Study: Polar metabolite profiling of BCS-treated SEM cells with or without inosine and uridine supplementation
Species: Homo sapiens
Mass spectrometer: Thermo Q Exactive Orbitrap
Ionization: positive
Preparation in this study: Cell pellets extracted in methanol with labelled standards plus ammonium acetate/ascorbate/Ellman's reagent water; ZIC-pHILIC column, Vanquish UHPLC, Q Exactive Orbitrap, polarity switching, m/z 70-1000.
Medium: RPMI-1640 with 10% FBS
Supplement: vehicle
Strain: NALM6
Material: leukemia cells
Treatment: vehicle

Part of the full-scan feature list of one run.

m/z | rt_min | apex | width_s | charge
147.076 | 15.38 | 6.4e4 | 130 | -
104.071 | 15.42 | 4.9e5 | 157 | -
134.056 | 15.42 | 1.7e5 | 46 | -
116.045 | 15.42 | 1.6e5 | 42 | -
256.227 | 15.42 | 5.5e4 | 132 | -
828.423 | 15.44 | 1.7e5 | 7 | -
618.323 | 15.46 | 6.5e4 | 25 | -
310.310 | 15.46 | 6.4e4 | 73 | -
227.212 | 15.48 | 6.3e4 | 213 | -
706.367 | 15.50 | 6.9e4 | 25 | -
147.080 | 15.52 | 7.7e4 | 89 | -
315.174 | 15.52 | 7.6e4 | 140 | -
160.097 | 15.56 | 6.4e4 | 141 | -
119.082 | 15.56 | 5.3e4 | 53 | -
798.997 | 15.58 | 1.8e5 | 30 | -
280.100 | 15.58 | 5.2e4 | 135 | -
232.093 | 15.66 | 7.9e4 | 139 | -
800.000 | 15.68 | 6.1e4 | 28 | 1
214.099 | 15.70 | 5.1e4 | 150 | -
705.938 | 15.72 | 6.4e4 | 14 | -
133.097 | 15.80 | 5.1e4 | 179 | -
294.115 | 15.84 | 5.7e4 | 192 | -
712.076 | 15.90 | 6.8e4 | 30 | -
706.081 | 15.92 | 7.1e4 | 73 | -
230.027 | 15.92 | 5.7e4 | 152 | -
712.220 | 16.08 | 6.1e4 | 39 | -
618.323 | 16.10 | 6.1e4 | 15 | -
712.362 | 16.12 | 6.0e4 | 16 | -
176.103 | 16.18 | 1.9e5 | 45 | -
232.043 | 16.18 | 1.2e5 | 168 | -
710.649 | 16.18 | 6.4e4 | 24 | -
118.090 | 16.22 | 6.6e4 | 23 | -
262.887 | 16.22 | 5.6e4 | 202 | -
617.822 | 16.28 | 1.0e5 | 15 | -
706.225 | 16.28 | 7.6e4 | 35 | -
274.994 | 16.30 | 5.6e4 | 104 | -
993.505 | 16.34 | 8.0e4 | 16 | -
256.983 | 16.42 | 5.3e4 | 153 | -
244.023 | 16.44 | 5.2e4 | 160 | -
261.121 | 16.50 | 8.0e4 | 132 | -
297.960 | 16.54 | 7.3e4 | 142 | -
164.103 | 16.56 | 2.1e5 | 51 | -
618.323 | 16.56 | 5.9e4 | 17 | -
396.915 | 16.58 | 5.5e4 | 163 | -
618.198 | 16.60 | 1.1e5 | 6 | -
145.061 | 16.60 | 5.7e4 | 63 | -
118.090 | 16.62 | 7.5e4 | 28 | -
163.071 | 16.73 | 7.7e5 | 34 | 1
119.086 | 16.77 | 2.1e5 | 175 | 1
375.937 | 16.77 | 7.5e4 | 123 | -
224.979 | 16.83 | 7.4e4 | 176 | -
365.105 | 16.87 | 8.6e4 | 135 | -
142.939 | 16.89 | 2.1e5 | 200 | -
119.086 | 16.89 | 2.0e5 | 12 | -
351.937 | 16.89 | 8.0e4 | 102 | -
273.960 | 16.89 | 5.3e4 | 81 | -
223.945 | 16.91 | 7.0e4 | 117 | -
180.894 | 16.91 | 6.2e4 | 190 | -
617.822 | 17.05 | 5.5e4 | 22 | -
374.903 | 17.11 | 1.2e5 | 97 | -
119.085 | 17.13 | 1.9e5 | 12 | -
119.085 | 17.29 | 1.7e5 | 7 | -
